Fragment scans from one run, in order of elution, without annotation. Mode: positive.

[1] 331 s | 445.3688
445.3658;100
316.1833;19
428.3740;17
428.3088;17
428.3882;8
307.3028;7
97.1053;6
139.0807;6
231.1353;5
159.1136;4
427.3538;4
165.0880;3
139.0724;3
179.0660;2
166.0928;2
185.1161;2
95.0894;2
163.1528;1
149.1351;1

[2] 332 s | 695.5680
695.5715;100
580.5399;81
636.4862;38
512.5129;29
636.5090;6
482.4840;5

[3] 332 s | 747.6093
747.6054;100
689.5627;73
184.0726;57
696.5602;3

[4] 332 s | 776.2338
776.2266;100
593.4543;63
184.0741;63
690.4886;57
371.1035;44
566.4883;40
429.0835;40
749.5639;36
717.4288;32
355.0635;32
749.5338;26
503.0940;22
185.0764;20
717.4520;19
266.9980;12
593.4388;12
519.1406;11
741.1866;7
341.0384;4
71.0710;4

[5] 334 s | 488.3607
488.3614;100
471.3370;26
359.2131;18
177.1194;8
165.0990;4
367.9685;4

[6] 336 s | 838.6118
780.5576;100
753.5262;37
838.6164;24
578.5207;19
184.0729;11
820.6028;5
694.4453;5

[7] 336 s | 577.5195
577.5267;100
519.4742;4
413.2701;3
253.1424;3
476.3265;2
135.1239;1

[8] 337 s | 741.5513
741.5478;100
682.4814;25
558.4830;18
730.5580;12
184.0736;8
552.5129;7
682.5065;4
693.4384;4
682.4416;2
88.1140;1

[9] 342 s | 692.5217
692.5142;100
184.0750;34
328.9443;6

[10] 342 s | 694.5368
579.5358;100
694.5342;40
579.4930;8

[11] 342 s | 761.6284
703.5772;100
184.0736;42
761.6199;15

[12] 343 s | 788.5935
730.5397;100
788.5867;60
184.0731;20
647.4996;7

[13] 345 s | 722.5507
722.5450;100
184.0741;30
520.5154;22
502.4944;17
693.0249;12
462.7972;10
627.2429;3
585.1830;3

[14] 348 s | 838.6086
780.5582;100
838.6143;16
184.0747;14

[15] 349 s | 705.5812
705.5826;100
184.0737;49
185.0767;15
186.0777;7

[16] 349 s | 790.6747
703.5768;100
184.0724;35
782.5835;6
649.5043;5

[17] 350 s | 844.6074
502.4896;100
844.6006;84
757.5555;59
264.2652;53
785.4323;19
756.5618;18
184.0797;18
282.2905;17
264.2786;16
827.5334;10

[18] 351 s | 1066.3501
703.5785;100
1066.3571;76
725.5552;76
704.5841;46
726.5721;38
666.4905;19
184.0775;18
542.4915;7
666.4656;7
667.4894;6

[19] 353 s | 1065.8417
703.5778;100
1065.8459;73
725.5558;69
184.0730;17
666.4901;15

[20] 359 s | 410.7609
319.1956;100
410.7598;34
369.3529;15
345.2105;10
317.1862;8
393.3719;6
293.1804;5
124.9999;4

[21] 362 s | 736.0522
736.0599;100
676.5264;64
552.5347;29
184.0743;23
522.5240;19
706.0254;10
185.0771;10
528.5138;7
552.5500;6
520.5239;5
502.5134;5
186.0800;4

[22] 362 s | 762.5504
621.4867;100
719.4667;38
184.0735;36
704.5901;31
703.4494;31
599.5170;19
599.4990;14
579.4912;13
703.4747;12
703.4960;10
502.3339;9
478.3235;9
185.0808;7
725.5305;7
164.0120;6
186.0835;5

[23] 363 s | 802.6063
743.4672;100
619.4728;93
744.5513;73
184.0735;40
784.5746;15
597.4910;6
603.5457;5
546.3184;4

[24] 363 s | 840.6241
782.5729;100
840.6219;24
184.0724;15

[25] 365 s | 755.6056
755.6058;100
184.0725;38
696.4664;16
572.4711;14
550.4884;3
571.4651;3
695.4637;3
550.5045;3
146.9807;2

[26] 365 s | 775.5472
717.5906;100
184.0751;74
717.6163;32
545.5085;28
634.5389;10
623.4910;10
522.5316;9
385.1834;8

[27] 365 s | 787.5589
184.0732;100
728.4680;64
729.5752;64
729.6121;27
185.0711;9
185.0840;7

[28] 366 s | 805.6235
805.6223;100
184.0724;42
622.4905;33
746.4847;30
782.5688;11
621.5065;3
745.4760;3
621.4747;3
600.5104;3
769.4774;2
783.5884;2
86.0984;2

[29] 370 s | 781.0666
184.0744;100
721.4779;77
597.4893;65
575.5068;27
722.4864;15
758.5795;14
598.4874;13
146.9806;9
760.5797;7
125.0020;7
185.0771;6
86.0989;5
759.5915;5
465.2351;5

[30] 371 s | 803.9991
621.4874;100
745.4766;91
782.5677;87
783.5732;84
184.0743;79
784.5755;22
185.0773;9
758.5950;8
599.5032;8
758.5580;4

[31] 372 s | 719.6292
184.0736;100
185.0766;31
186.0780;12
701.5891;4

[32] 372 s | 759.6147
184.0734;100
185.0765;30
125.0000;6
757.1493;4

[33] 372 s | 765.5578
624.5092;100
580.5403;30
623.5051;9
579.5406;4

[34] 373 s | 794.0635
184.0742;100
782.5696;76
783.5849;18
794.0640;16
526.3352;13
621.4962;12
185.0774;10
758.5718;8
622.4976;7
783.5639;7
783.5356;7
125.0042;6
745.4996;5
784.5945;4

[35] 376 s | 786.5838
786.5895;100
184.0731;15
185.0757;5
186.0789;4
784.0928;1
187.0800;1

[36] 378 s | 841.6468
758.5697;100
783.5738;17
184.0735;15
841.6414;9
656.5708;4

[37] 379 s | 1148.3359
780.5527;100
758.5710;83
1148.3414;41
781.5557;10
721.4717;9
759.5683;7
597.4931;6
184.0739;6

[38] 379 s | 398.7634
319.1962;100
398.7609;21
124.9947;6
86.0974;5

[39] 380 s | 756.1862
184.0735;100
731.6207;5

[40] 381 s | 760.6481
184.0735;100
185.0766;41
186.0780;18
125.0001;5

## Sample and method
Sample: method: QTOF positive mode; run type: pooled QC
Title: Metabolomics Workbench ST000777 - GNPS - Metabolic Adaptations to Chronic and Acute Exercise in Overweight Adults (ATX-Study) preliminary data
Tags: Metabolomics Workbench, ST000777, MS analysis
MassIVE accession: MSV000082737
